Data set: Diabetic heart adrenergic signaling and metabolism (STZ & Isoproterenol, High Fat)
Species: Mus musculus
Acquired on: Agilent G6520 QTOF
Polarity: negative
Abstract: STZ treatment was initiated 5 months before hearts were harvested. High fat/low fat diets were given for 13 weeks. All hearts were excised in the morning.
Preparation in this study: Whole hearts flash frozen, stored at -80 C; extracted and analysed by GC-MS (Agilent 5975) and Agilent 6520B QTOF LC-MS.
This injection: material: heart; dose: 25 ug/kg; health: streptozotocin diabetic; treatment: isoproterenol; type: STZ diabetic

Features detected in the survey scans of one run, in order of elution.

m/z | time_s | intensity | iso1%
275.936 | 833 | 1.3e3 | -
243.905 | 834 | 4.0e3 | -
291.909 | 834 | 3.1e3 | -
245.903 | 834 | 2.5e3 | -
283.896 | 834 | 1.1e3 | -
211.960 | 834 | 1.1e3 | -
301.865 | 834 | 8.7e2 | -
225.940 | 835 | 4.7e3 | -
209.966 | 835 | 3.0e3 | -
251.975 | 835 | 2.3e3 | -
365.841 | 835 | 9.6e2 | -
420.901 | 835 | 8.5e2 | -
227.934 | 836 | 4.0e3 | -
346.971 | 836 | 3.9e3 | -
309.016 | 836 | 2.0e3 | -
229.929 | 836 | 1.6e3 | -
205.951 | 836 | 1.4e3 | -
965.588 | 836 | 1.3e3 | 71
513.951 | 836 | 8.4e2 | -
473.997 | 837 | 2.9e3 | 23
511.952 | 837 | 2.5e3 | -
495.978 | 837 | 2.4e3 | 19
458.022 | 837 | 2.2e3 | -
134.886 | 837 | 2.2e3 | -
533.933 | 837 | 2.0e3 | -
517.959 | 837 | 1.6e3 | -
571.894 | 837 | 1.2e3 | -
704.922 | 837 | 1.0e3 | -
191.974 | 837 | 1.0e3 | -
189.977 | 838 | 3.1e3 | -
267.948 | 838 | 2.5e3 | -
525.968 | 839 | 1.9e3 | -
547.949 | 839 | 1.9e3 | -
509.994 | 839 | 1.7e3 | -
136.883 | 839 | 9.7e2 | -
531.974 | 840 | 1.0e3 | -
360.985 | 841 | 3.4e3 | -
323.033 | 841 | 1.7e3 | -
394.934 | 841 | 1.5e3 | -
561.965 | 841 | 1.4e3 | -
539.983 | 842 | 1.8e3 | -
524.009 | 842 | 1.2e3 | -
545.989 | 842 | 1.1e3 | -
129.026 | 843 | 4.5e3 | 10
524.005 | 843 | 1.4e3 | -
102.140 | 843 | 1.1e3 | -
583.943 | 843 | 8.3e2 | -
223.981 | 845 | 3.5e3 | -
575.978 | 845 | 2.6e3 | 22
265.990 | 845 | 1.9e3 | -
591.951 | 845 | 1.4e3 | -
979.603 | 845 | 1.1e3 | 76
480.878 | 845 | 1.1e3 | -
297.915 | 845 | 9.8e2 | -
208.008 | 845 | 8.6e2 | -
257.921 | 846 | 4.5e3 | -
375.001 | 846 | 4.5e3 | 16
241.948 | 846 | 4.5e3 | -
203.992 | 846 | 4.3e3 | -
219.966 | 846 | 3.2e3 | -
337.046 | 846 | 2.4e3 | -
259.918 | 846 | 2.4e3 | -
464.907 | 846 | 1.8e3 | -
560.004 | 846 | 1.7e3 | -
613.930 | 846 | 1.7e3 | -
221.963 | 846 | 1.6e3 | -
597.959 | 846 | 1.3e3 | -
315.880 | 846 | 9.3e2 | -
239.955 | 847 | 4.5e3 | -
281.963 | 847 | 2.0e3 | -
243.942 | 847 | 1.7e3 | -
448.934 | 847 | 1.1e3 | -
305.924 | 848 | 2.8e3 | -
321.899 | 848 | 2.7e3 | -
205.990 | 848 | 1.5e3 | -
297.911 | 848 | 1.3e3 | -
446.941 | 848 | 1.1e3 | -
361.891 | 849 | 1.1e3 | -
289.950 | 850 | 1.2e3 | -
379.857 | 850 | 1.0e3 | -
156.980 | 851 | 1.1e3 | -
461.248 | 853 | 8.8e2 | -
294.806 | 854 | 2.1e3 | -
603.942 | 854 | 1.1e3 | -
441.113 | 855 | 2.3e3 | 42
276.840 | 855 | 1.7e3 | -
278.834 | 855 | 1.3e3 | -
222.874 | 855 | 1.2e3 | -
72.964 | 855 | 1.2e3 | -
154.906 | 856 | 4.3e3 | -
154.933 | 856 | 2.8e3 | -
447.253 | 856 | 9.8e2 | -
418.049 | 856 | 8.9e2 | -
108.894 | 857 | 1.9e3 | -
110.891 | 857 | 1.5e3 | -
238.849 | 857 | 1.3e3 | -
489.251 | 857 | 8.7e2 | -
176.036 | 857 | 8.4e2 | -
419.045 | 858 | 2.6e3 | -
296.803 | 858 | 9.4e2 | -
